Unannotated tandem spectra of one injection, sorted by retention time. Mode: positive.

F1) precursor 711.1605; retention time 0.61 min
m/z (Th)	Intensity
287.0744	105
329.0849	40
419.1176	32
461.1274	1000
462.1308	105
479.1381	72
493.1167	29
505.1174	721
506.1208	85
523.1279	105
625.1603	68
667.1707	165
668.1739	27
711.1606	503

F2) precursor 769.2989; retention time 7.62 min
m/z (Th)	Intensity
100.0759	27
123.0419	22
123.0806	21
127.0867	23
133.0861	26
145.0974	33
339.2647	45
385.0362	655
386.0390	52
387.0515	48
413.0312	157
431.0418	1000
432.0444	108
624.2245	21
769.2994	165

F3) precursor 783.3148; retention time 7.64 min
m/z (Th)	Intensity
127.0867	27
145.0973	28
339.2649	31
399.0520	697
400.0555	68
401.0674	37
427.0466	132
445.0575	1000
446.0602	98
638.2404	23
783.3151	217

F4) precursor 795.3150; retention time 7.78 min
m/z (Th)	Intensity
100.0759	23
127.0868	28
145.0974	37
365.2804	27
385.0363	712
386.0394	62
387.0519	44
411.0717	20
413.0314	180
426.0628	33
431.0419	1000
432.0449	98
457.0777	24
472.0692	20
650.2401	22
795.3151	186

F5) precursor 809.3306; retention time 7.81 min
m/z (Th)	Intensity
145.0974	22
399.0520	732
400.0549	72
401.0677	41
427.0468	129
445.0575	1000
446.0603	111
664.2558	28
809.3306	200

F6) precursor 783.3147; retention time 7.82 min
m/z (Th)	Intensity
123.0804	21
127.0868	27
145.0976	45
353.2810	37
385.0363	728
386.0395	75
387.0519	36
413.0312	149
426.0630	27
431.0418	1000
432.0447	122
523.4731	24
638.2413	22
783.3145	181

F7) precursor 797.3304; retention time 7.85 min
m/z (Th)	Intensity
127.0868	21
145.0973	27
353.2804	35
399.0519	729
400.0554	68
401.0676	29
427.0470	145
445.0574	1000
446.0601	112
537.4886	48
652.2559	21
797.3309	252

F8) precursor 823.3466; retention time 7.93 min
m/z (Th)	Intensity
413.0676	793
414.0706	85
415.0835	43
441.0625	124
459.0731	1000
460.0760	126
678.2729	30
823.3463	210

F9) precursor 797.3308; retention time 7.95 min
m/z (Th)	Intensity
127.0864	33
145.0975	38
385.0363	96
399.0521	807
400.0554	73
401.0676	29
413.0311	23
417.0629	21
427.0470	177
431.0421	119
445.0576	1000
446.0609	148
537.4896	104
652.2562	31
779.3190	26
797.3311	320

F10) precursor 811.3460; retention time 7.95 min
m/z (Th)	Intensity
127.0865	23
145.0974	30
339.0310	27
353.2804	27
385.0369	49
386.0394	34
413.0678	785
414.0710	100
415.0836	51
431.0418	46
432.0463	39
441.0628	137
442.0663	29
459.0732	1000
460.0759	135
551.5033	35
666.2718	28
811.3460	236

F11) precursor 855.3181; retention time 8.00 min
m/z (Th)	Intensity
109.1014	27
123.0417	39
123.0806	56
123.1166	26
137.0573	29
145.0975	36
365.2814	34
366.0173	26
445.0395	877
446.0435	100
447.0554	51
473.0342	113
491.0454	1000
492.0494	126
593.5509	60
594.5550	165
595.5574	78
855.3190	184

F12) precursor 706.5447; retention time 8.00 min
m/z (Th)	Intensity
109.1014	76
111.1171	36
123.0807	30
123.1169	43
125.1326	24
137.1326	29
311.2584	23
551.5042	1000
552.5077	222
565.4833	212
565.5214	76
566.4868	44

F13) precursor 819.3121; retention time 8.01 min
m/z (Th)	Intensity
283.0198	10
298.9728	10
336.0164	14
364.0127	21
371.2680	28
373.2837	48
389.2781	166
390.2821	19
391.0224	16
391.2934	15
407.2896	23
408.0256	22
409.0337	22
425.0291	25
453.0237	229
454.0260	26
773.3093	13
819.3126	1000

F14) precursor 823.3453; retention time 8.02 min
m/z (Th)	Intensity
123.0418	35
123.0807	36
145.0974	38
379.2972	35
399.0521	709
400.0545	93
401.0679	24
413.0681	139
417.2619	27
427.0466	143
428.0503	28
441.0630	29
445.0575	1000
445.0897	39
446.0599	135
459.0726	198
563.5032	31
823.3447	231

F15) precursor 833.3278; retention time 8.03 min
m/z (Th)	Intensity
364.0130	17
371.2679	15
373.2832	75
380.0312	21
389.2781	136
390.2818	16
391.2941	21
405.0386	30
406.0464	12
407.2887	20
422.0411	12
423.0481	17
439.0444	23
450.0361	13
467.0395	354
468.0423	47
743.3088	17
833.3285	1000

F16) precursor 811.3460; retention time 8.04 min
m/z (Th)	Intensity
145.0973	22
367.2962	28
399.0518	691
400.0547	73
401.0675	36
427.0467	141
445.0573	1000
446.0601	125
666.2717	21
811.3461	218

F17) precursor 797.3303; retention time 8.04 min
m/z (Th)	Intensity
127.0867	22
145.0974	32
367.2962	42
385.0362	689
386.0392	63
387.0517	43
413.0311	166
426.0625	31
431.0417	1000
432.0447	110
472.0688	22
652.2569	21
797.3304	179

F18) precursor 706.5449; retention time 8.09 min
m/z (Th)	Intensity
109.1014	80
111.1171	27
121.1016	21
123.1170	48
125.1326	20
137.1326	26
151.1484	22
551.5042	1000
552.5076	204
565.4834	221
565.5212	78
566.4866	55

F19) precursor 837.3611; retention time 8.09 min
m/z (Th)	Intensity
123.0806	25
145.0972	24
339.0299	21
355.0249	22
413.0675	711
414.0698	40
415.0833	36
441.0623	144
442.0653	23
459.0731	1000
460.0766	85
577.5214	29
837.3614	219

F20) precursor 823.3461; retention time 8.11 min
m/z (Th)	Intensity
100.0759	23
127.0868	28
145.0974	37
385.0363	734
386.0396	72
387.0518	44
393.3116	38
399.0522	28
413.0312	160
414.0347	27
426.0628	30
431.0419	1000
432.0448	112
445.0572	32
457.0777	27
472.0683	24
678.2721	22
823.3464	194

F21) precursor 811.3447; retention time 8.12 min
m/z (Th)	Intensity
127.0868	23
145.0975	34
367.2961	25
385.0360	70
399.0519	646
400.0547	73
401.0679	29
413.0677	22
417.0622	22
427.0466	128
428.0511	26
431.0417	125
445.0575	1000
446.0599	108
459.0728	27
551.5046	38
793.3381	23
811.3459	247

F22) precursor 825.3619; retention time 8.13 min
m/z (Th)	Intensity
145.0973	26
367.2962	27
413.0674	736
414.0703	81
415.0828	36
441.0623	147
459.0729	1000
460.0757	119
680.2877	25
825.3615	241

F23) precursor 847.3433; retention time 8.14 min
m/z (Th)	Intensity
148.0730	11
298.9727	12
364.0139	13
371.2672	18
373.2830	77
380.0308	23
389.2779	114
390.2808	12
391.2939	17
407.2893	16
419.0543	33
420.0607	11
436.0562	15
437.0646	13
453.0599	18
481.0551	342
482.0585	41
847.3438	1000

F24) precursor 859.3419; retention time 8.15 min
m/z (Th)	Intensity
111.0806	20
123.0417	34
123.0804	18
137.0574	22
181.0837	18
197.0788	25
253.1053	18
283.0199	16
380.0326	25
399.2991	40
405.0393	31
415.2936	151
433.3041	17
467.0397	306
467.0732	16
468.0409	27
492.0485	19
859.3439	1000

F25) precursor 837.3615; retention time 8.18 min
m/z (Th)	Intensity
127.0868	24
393.3112	26
399.0518	701
400.0548	61
401.0676	37
413.0673	26
427.0468	148
445.0573	1000
446.0602	104
459.0733	35
692.2872	21
837.3613	224

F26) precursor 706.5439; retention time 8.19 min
m/z (Th)	Intensity
109.1014	80
111.1170	29
123.1169	49
137.1326	32
151.1484	21
311.2584	21
551.5043	1000
552.5076	241
565.4837	211
565.5215	54
566.4868	44

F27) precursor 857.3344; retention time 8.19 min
m/z (Th)	Intensity
127.0868	22
145.0974	32
339.0303	21
355.0255	21
367.2963	45
444.0493	25
445.0397	858
446.0424	97
447.0556	52
473.0347	133
491.0453	1000
492.0481	123
712.2609	27
857.3342	207

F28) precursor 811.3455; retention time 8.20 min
m/z (Th)	Intensity
127.0870	39
145.0974	43
381.3126	36
385.0363	703
386.0400	48
387.0519	31
399.0522	200
400.0541	32
413.0312	143
426.0630	31
427.0465	39
431.0418	1000
432.0450	121
445.0575	272
446.0607	29
472.0692	28
551.5031	32
811.3464	240

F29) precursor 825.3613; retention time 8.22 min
m/z (Th)	Intensity
127.0868	23
145.0974	27
381.3123	32
399.0518	657
400.0548	54
401.0677	32
413.0674	177
427.0468	142
431.0418	22
441.0615	35
445.0574	1000
446.0606	101
459.0729	273
460.0759	29
680.2892	26
807.3516	22
825.3616	312

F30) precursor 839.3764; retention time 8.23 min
m/z (Th)	Intensity
123.0417	26
145.0972	22
339.0304	21
367.2959	28
399.0511	31
400.0549	20
413.0670	39
427.0832	791
428.0865	87
429.0982	35
445.0569	39
446.0616	25
455.0777	126
459.0734	65
473.0888	1000
474.0915	127
694.3052	29
839.3775	254

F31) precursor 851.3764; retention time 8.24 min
m/z (Th)	Intensity
339.0301	21
393.3119	24
413.0675	738
414.0706	77
415.0832	37
441.0623	122
459.0730	1000
460.0760	104
851.3777	224

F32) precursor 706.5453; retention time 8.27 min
m/z (Th)	Intensity
109.1013	71
111.1171	32
123.1170	45
137.1327	35
551.5042	1000
552.5076	212
565.4835	182
565.5215	61
566.4865	40

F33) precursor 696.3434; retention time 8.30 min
m/z (Th)	Intensity
100.0759	85
123.0418	34
177.1237	141
337.0240	21
393.0869	36
469.1196	21
525.1813	309
526.1852	33
554.4870	74
581.2440	1000
582.2471	160
637.3065	289
638.3104	67

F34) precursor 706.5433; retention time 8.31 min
m/z (Th)	Intensity
109.1014	81
111.1171	31
123.1170	47
137.1327	29
551.5043	1000
552.5077	220
565.4836	178
565.5215	49
566.4868	49

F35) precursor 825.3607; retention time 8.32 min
m/z (Th)	Intensity
127.0870	28
145.0974	40
385.0362	671
386.0393	54
387.0518	34
395.3279	34
399.0521	152
413.0312	161
413.0672	65
427.0449	28
431.0418	1000
432.0449	108
445.0575	236
446.0607	25
459.0725	87
472.0705	30
680.2879	35
825.3620	260

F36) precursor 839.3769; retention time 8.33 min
m/z (Th)	Intensity
123.0418	62
137.0575	54
145.0972	42
197.0789	47
399.0519	589
400.0552	69
413.0676	780
414.0701	69
427.0463	142
432.0438	42
433.0551	88
441.0630	169
445.0573	699
446.0603	110
459.0730	1000
460.0763	100
579.5333	57
839.3773	432

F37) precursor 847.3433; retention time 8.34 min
m/z (Th)	Intensity
123.0418	11
364.0125	21
382.0227	12
391.0237	15
392.0308	11
399.2987	30
401.3143	33
408.0253	20
409.0338	20
417.3095	142
418.3127	21
419.3261	13
425.0289	21
435.3199	23
453.0237	214
454.0281	13
801.3386	11
847.3438	1000

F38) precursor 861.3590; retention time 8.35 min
m/z (Th)	Intensity
324.9883	10
364.0125	16
380.0306	19
399.2987	17
401.3146	64
404.0309	11
405.0392	20
417.3096	131
418.3134	12
419.3249	14
422.0411	9
423.0470	13
435.3199	20
439.0443	17
467.0396	334
468.0422	24
771.3435	12
861.3597	1000

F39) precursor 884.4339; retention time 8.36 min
m/z (Th)	Intensity
101.0598	24
123.0419	106
123.0806	40
137.0574	39
163.0756	30
237.1107	26
399.0519	437
400.0558	41
401.0681	28
427.0468	189
428.0526	27
445.0578	1000
446.0620	106
491.0441	26
677.6921	24
821.3646	25
839.3773	871
840.3826	319

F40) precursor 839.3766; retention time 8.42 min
m/z (Th)	Intensity
123.0419	38
137.0575	23
145.0974	23
209.0788	21
355.0256	25
395.3271	27
399.0521	667
399.0787	21
400.0542	84
401.0671	32
413.0679	57
427.0469	121
445.0575	1000
445.0895	28
446.0606	140
459.0732	68
694.3040	25
839.3772	295

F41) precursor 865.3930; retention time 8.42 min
m/z (Th)	Intensity
145.0972	26
399.0519	701
400.0555	73
401.0685	41
413.0668	43
417.0622	24
421.3429	26
427.0467	161
445.0573	1000
446.0605	102
459.0721	94
720.3183	32
865.3925	253

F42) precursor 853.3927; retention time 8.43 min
m/z (Th)	Intensity
145.0973	20
395.3275	26
413.0674	694
414.0703	70
415.0828	30
441.0623	134
459.0729	1000
460.0758	111
708.3195	22
853.3927	250

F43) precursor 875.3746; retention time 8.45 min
m/z (Th)	Intensity
123.0418	26
123.0807	17
137.0578	14
211.0946	13
283.0194	34
324.9891	17
364.0125	17
380.0298	19
399.2990	18
401.3149	58
417.3097	99
418.0489	12
418.3134	17
419.0558	19
437.0638	16
481.0549	326
482.0573	32
875.3754	1000

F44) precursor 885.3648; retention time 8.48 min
m/z (Th)	Intensity
123.0419	23
127.0866	39
145.0974	30
366.0172	24
395.3274	33
445.0395	841
446.0422	87
447.0557	61
473.0349	157
474.0394	21
486.0651	21
491.0085	25
491.0453	1000
491.0823	28
492.0475	80
740.2961	28
885.3652	245

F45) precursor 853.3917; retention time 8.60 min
m/z (Th)	Intensity
100.0757	29
127.0869	27
145.0974	39
315.2733	28
315.2875	30
315.3022	26
385.0362	800
386.0387	65
387.0515	34
413.0308	112
423.3580	40
426.0632	30
429.0484	24
430.0510	25
431.0417	1000
432.0442	110
472.0688	29
853.3939	214

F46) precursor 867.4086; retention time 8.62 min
m/z (Th)	Intensity
145.0975	25
399.0518	644
400.0548	69
401.0672	34
423.3578	25
427.0470	133
445.0574	1000
446.0604	109
867.4084	216

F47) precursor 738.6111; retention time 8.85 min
m/z (Th)	Intensity
132.1021	60
199.1808	260
200.1646	67
227.1758	248
245.1864	1000
246.1905	55
403.3686	25
421.3795	204
422.3833	35
427.2927	29
449.3746	664
450.3785	95
466.4004	87
467.3840	120
534.4632	23
562.4598	20
580.4702	52

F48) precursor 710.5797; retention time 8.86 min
m/z (Th)	Intensity
109.1013	48
111.0942	40
121.9627	40
132.1023	60
199.1807	262
200.1652	62
227.1757	242
245.1864	1000
246.1894	57
278.0674	42
355.9728	38
421.3790	223
449.3743	605
450.3770	141
466.4002	84
467.3848	121
468.3871	47
552.3306	66

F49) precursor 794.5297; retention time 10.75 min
m/z (Th)	Intensity
181.9957	1000
226.9520	42
240.0380	21
317.2070	127
443.2548	28
465.2362	95
479.2523	23
522.2949	73
635.5225	20
737.4718	242
738.4747	44
794.5298	714

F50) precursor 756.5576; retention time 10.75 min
m/z (Th)	Intensity
120.9663	523
164.0086	1000
226.9518	167
331.2614	79
427.2800	104
579.4960	51
592.5396	72
593.5509	456
594.5549	93
601.4785	151
614.5220	135
615.5329	575
616.5377	144
699.4575	279
699.5161	290
700.4608	77
700.5192	78
713.5125	108

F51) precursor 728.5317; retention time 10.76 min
m/z (Th)	Intensity
120.9663	360
123.0418	74
164.0087	271
178.0242	127
200.9526	90
226.9519	250
551.5043	667
552.5080	182
565.5214	115
573.4865	1000
574.4899	218
587.4651	176
587.5040	142
671.4639	242
685.4405	282
686.4407	949
687.4435	617
688.4462	75

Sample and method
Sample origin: Streptomyces sp.
Instrument: Q Exactive
This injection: material: culture extract; medium: ISP-2 agar; time: 14 days; method: C18 reversed phase, positive mode DDA, Q Exactive; extract: methanol
Dataset: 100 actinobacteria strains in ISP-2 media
